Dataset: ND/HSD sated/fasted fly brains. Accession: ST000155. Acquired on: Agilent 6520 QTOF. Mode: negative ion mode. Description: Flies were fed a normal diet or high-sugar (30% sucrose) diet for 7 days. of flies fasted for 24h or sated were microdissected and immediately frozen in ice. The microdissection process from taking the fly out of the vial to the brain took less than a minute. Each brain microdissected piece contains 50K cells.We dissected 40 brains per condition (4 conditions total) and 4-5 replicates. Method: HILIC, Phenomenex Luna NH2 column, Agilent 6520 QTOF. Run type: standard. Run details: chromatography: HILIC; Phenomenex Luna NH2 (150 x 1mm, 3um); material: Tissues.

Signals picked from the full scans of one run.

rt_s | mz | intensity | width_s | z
682 | 248.977 | 3.4e3 | 6 | -
682 | 249.036 | 1.6e3 | 10 | -
684 | 234.926 | 1.6e3 | 12 | -
685 | 207.069 | 5.7e3 | 246 | 1
685 | 283.268 | 1.4e3 | 8 | -
687 | 175.043 | 1.0e4 | 262 | -
687 | 248.972 | 4.4e3 | 61 | -
687 | 233.924 | 1.7e3 | 48 | -
687 | 285.104 | 1.3e3 | 8 | -
687 | 194.940 | 1.3e3 | 11 | -
688 | 249.033 | 1.6e3 | 8 | -
690 | 255.234 | 2.4e3 | 8 | -
693 | 966.998 | 4.9e3 | 103 | -
696 | 1041.041 | 2.1e3 | 154 | -
696 | 310.900 | 1.7e3 | 34 | -
697 | 705.991 | 3.0e3 | 264 | 1
697 | 208.934 | 2.9e3 | 34 | -
697 | 1002.922 | 1.8e3 | 263 | -
697 | 1015.984 | 1.5e3 | 61 | -
697 | 155.946 | 1.2e3 | 33 | -
702 | 364.888 | 1.4e3 | 32 | -
703 | 249.031 | 1.7e3 | 25 | -
704 | 234.922 | 1.4e3 | 59 | -
704 | 285.100 | 1.2e3 | 69 | -
706 | 157.123 | 1.9e3 | 215 | -
708 | 957.969 | 2.6e3 | 43 | -
708 | 996.010 | 2.4e3 | 63 | -
708 | 325.018 | 1.2e3 | 22 | -
710 | 1000.925 | 1.8e3 | 43 | -
711 | 288.908 | 2.0e3 | 37 | -
715 | 210.920 | 1.6e3 | 42 | -
722 | 283.264 | 1.5e3 | 52 | -
723 | 255.232 | 2.5e3 | 42 | -
724 | 156.947 | 1.3e3 | 39 | -
737 | 119.036 | 8.1e3 | 103 | 1
738 | 691.975 | 1.3e3 | 88 | -
740 | 122.967 | 1.4e3 | 66 | -
742 | 98.952 | 1.4e3 | 32 | -
756 | 134.972 | 1.2e3 | 78 | -
757 | 956.974 | 1.6e3 | 102 | -
757 | 285.099 | 1.2e3 | 57 | -
766 | 283.264 | 1.3e3 | 195 | -
767 | 254.960 | 1.3e3 | 48 | -
768 | 141.016 | 5.9e3 | 92 | -
768 | 194.938 | 2.1e3 | 127 | -
769 | 176.982 | 3.3e3 | 81 | -
769 | 59.015 | 2.7e3 | 130 | -
771 | 138.941 | 1.4e3 | 90 | -
771 | 204.913 | 1.4e3 | 76 | -
771 | 234.924 | 1.3e3 | 21 | -
772 | 116.963 | 3.1e3 | 111 | -
772 | 156.949 | 1.4e3 | 80 | -
787 | 143.107 | 1.3e3 | 106 | -
790 | 288.907 | 1.4e3 | 48 | -
801 | 233.923 | 1.7e3 | 62 | -
811 | 310.900 | 1.6e3 | 59 | -
817 | 255.233 | 2.4e3 | 229 | -
818 | 1030.013 | 1.3e3 | 77 | -
829 | 194.940 | 1.3e3 | 7 | -
833 | 247.041 | 2.2e3 | 237 | -
834 | 156.989 | 1.4e3 | 50 | -
835 | 233.924 | 2.1e3 | 71 | -
861 | 270.933 | 1.3e3 | 10 | -
872 | 248.972 | 2.2e3 | 85 | -
883 | 310.900 | 2.2e3 | 67 | -
884 | 234.922 | 1.9e3 | 94 | -
886 | 192.902 | 1.8e3 | 152 | -
894 | 249.028 | 1.3e3 | 13 | -
896 | 188.902 | 1.2e3 | 68 | -
900 | 270.880 | 1.5e3 | 14 | -
900 | 156.946 | 1.5e3 | 35 | -
901 | 132.936 | 2.8e3 | 153 | -
902 | 210.919 | 2.9e3 | 167 | -
902 | 173.957 | 2.9e3 | 247 | -
904 | 214.915 | 1.3e3 | 19 | -
906 | 114.926 | 1.4e3 | 75 | -
925 | 325.017 | 1.2e3 | 53 | -
930 | 155.947 | 1.8e3 | 173 | -
930 | 270.881 | 1.6e3 | 49 | -
932 | 249.031 | 1.4e3 | 18 | -
932 | 285.098 | 1.3e3 | 30 | -
936 | 174.955 | 2.9e3 | 290 | -
936 | 214.913 | 1.2e3 | 70 | -
970 | 255.233 | 1.5e3 | 44 | -
978 | 234.923 | 3.1e3 | 22 | -
979 | 310.901 | 3.8e3 | 85 | -
979 | 233.924 | 2.7e3 | 95 | -
979 | 248.971 | 1.9e3 | 24 | -
979 | 156.945 | 1.6e3 | 61 | -
979 | 214.914 | 1.3e3 | 12 | -
980 | 210.922 | 2.3e3 | 32 | -
986 | 691.979 | 1.5e3 | 21 | -
987 | 233.925 | 2.4e3 | 12 | -
991 | 247.040 | 1.6e3 | 21 | -
996 | 157.122 | 1.2e3 | 10 | -
1011 | 247.041 | 1.8e3 | 74 | -
1011 | 248.971 | 1.6e3 | 40 | -
1015 | 325.021 | 1.4e3 | 13 | -
1016 | 196.905 | 1.3e3 | 30 | -
1019 | 214.916 | 1.4e3 | 8 | -
1024 | 325.017 | 1.2e3 | 69 | -
1034 | 1041.040 | 1.4e3 | 29 | -
1035 | 210.925 | 2.6e3 | 27 | -
1040 | 294.892 | 1.6e3 | 12 | -
1045 | 155.947 | 2.5e3 | 116 | -
1045 | 210.927 | 2.3e3 | 14 | -
1051 | 194.910 | 1.2e3 | 7 | -
1051 | 325.021 | 1.2e3 | 8 | -
1052 | 194.906 | 1.3e3 | 23 | -
1055 | 325.019 | 1.5e3 | 22 | -
1061 | 255.233 | 1.7e3 | 65 | -
1063 | 312.903 | 1.3e3 | 11 | -
1064 | 174.956 | 2.8e3 | 71 | -
1066 | 194.910 | 1.5e3 | 11 | -
1069 | 173.958 | 3.1e3 | 127 | -
1069 | 150.936 | 1.3e3 | 27 | -
1071 | 294.889 | 2.5e3 | 104 | -
1072 | 292.891 | 1.2e4 | 135 | -
1074 | 352.858 | 3.4e3 | 135 | -
1075 | 154.947 | 1.8e4 | 351 | -
1075 | 364.889 | 5.4e3 | 97 | -
1075 | 370.868 | 4.7e3 | 120 | -
1075 | 311.902 | 2.0e3 | 65 | -
1075 | 442.866 | 1.7e3 | 84 | 1
1077 | 691.976 | 2.2e3 | 10 | -
1078 | 444.863 | 1.2e3 | 50 | -
1080 | 293.891 | 3.0e3 | 97 | -
1080 | 346.879 | 1.2e3 | 44 | -
1081 | 233.924 | 5.2e3 | 97 | -
1081 | 372.867 | 1.2e3 | 61 | -
1083 | 430.835 | 1.9e3 | 101 | -
1084 | 490.801 | 1.4e3 | 109 | -
1087 | 232.925 | 2.9e4 | 124 | -
1087 | 310.902 | 7.5e3 | 124 | -
1087 | 156.946 | 2.0e3 | 73 | -
1087 | 157.123 | 1.5e3 | 51 | -
1088 | 365.888 | 1.4e3 | 79 | -
1090 | 136.937 | 4.9e3 | 157 | -
1090 | 210.930 | 4.1e3 | 78 | -
1090 | 234.923 | 4.1e3 | 103 | -
1091 | 172.958 | 2.8e4 | 390 | -
1093 | 287.911 | 2.4e3 | 47 | -
1096 | 286.912 | 1.3e4 | 94 | -
1096 | 214.914 | 2.3e3 | 66 | -
1096 | 196.904 | 1.7e3 | 89 | -
1097 | 366.886 | 2.9e3 | 90 | -
1097 | 258.921 | 2.8e3 | 108 | -
1097 | 274.881 | 2.3e3 | 105 | -
1097 | 248.972 | 1.9e3 | 63 | -
1098 | 288.909 | 6.3e3 | 91 | -
1103 | 371.868 | 1.2e3 | 94 | -
1109 | 287.911 | 2.5e3 | 27 | -
1109 | 311.901 | 1.6e3 | 29 | -
1111 | 208.935 | 7.8e3 | 79 | -
1113 | 312.902 | 1.9e3 | 110 | -
1113 | 430.831 | 1.5e3 | 15 | -
1120 | 306.077 | 5.3e3 | 23 | 1
1123 | 174.956 | 2.0e3 | 30 | -
1125 | 337.899 | 1.7e3 | 67 | -
1129 | 234.922 | 2.2e3 | 16 | -
1134 | 412.825 | 2.2e3 | 98 | -
1135 | 396.865 | 6.2e3 | 52 | 1
1135 | 534.809 | 3.2e3 | 21 | 1
1135 | 473.845 | 1.5e3 | 22 | -
1136 | 414.871 | 1.6e3 | 36 | 1
1136 | 337.900 | 1.5e3 | 13 | -
1137 | 291.085 | 5.2e4 | 8 | 1
1137 | 329.031 | 2.3e4 | 9 | 1
1137 | 474.843 | 5.9e3 | 16 | 1
1137 | 248.973 | 4.5e3 | 9 | -
1137 | 414.876 | 1.9e3 | 14 | -
1137 | 335.902 | 1.8e3 | 78 | -
1137 | 164.012 | 1.7e3 | 8 | -
1137 | 338.897 | 1.5e3 | 40 | -
1138 | 456.833 | 2.1e3 | 17 | 1
1139 | 344.006 | 7.3e3 | 8 | 1
1139 | 336.899 | 6.4e3 | 89 | -
1139 | 133.015 | 1.5e3 | 8 | -
1140 | 395.869 | 1.5e3 | 40 | -
1151 | 137.044 | 7.0e4 | 9 | -
1151 | 172.975 | 2.8e4 | 9 | -
1151 | 119.036 | 1.7e4 | 7 | -
1151 | 154.964 | 1.5e4 | 9 | 1
1151 | 241.018 | 7.9e3 | 10 | -
1151 | 175.060 | 5.9e3 | 9 | 1
1151 | 133.030 | 3.4e3 | 9 | -
1151 | 74.039 | 3.2e3 | 9 | -
1151 | 318.996 | 3.2e3 | 10 | -
1151 | 173.974 | 3.2e3 | 9 | -
1151 | 207.085 | 2.9e3 | 10 | -
1151 | 174.972 | 2.5e3 | 9 | -
1151 | 240.022 | 2.5e3 | 8 | -
1151 | 258.937 | 2.4e3 | 10 | -
1151 | 112.953 | 1.9e3 | 7 | -
1151 | 248.991 | 1.9e3 | 9 | -
1151 | 147.044 | 1.4e3 | 10 | -
1151 | 136.040 | 1.2e3 | 10 | -
1154 | 691.984 | 1.4e3 | 15 | -
1155 | 210.941 | 1.5e3 | 11 | -
1156 | 498.984 | 2.0e3 | 6 | -
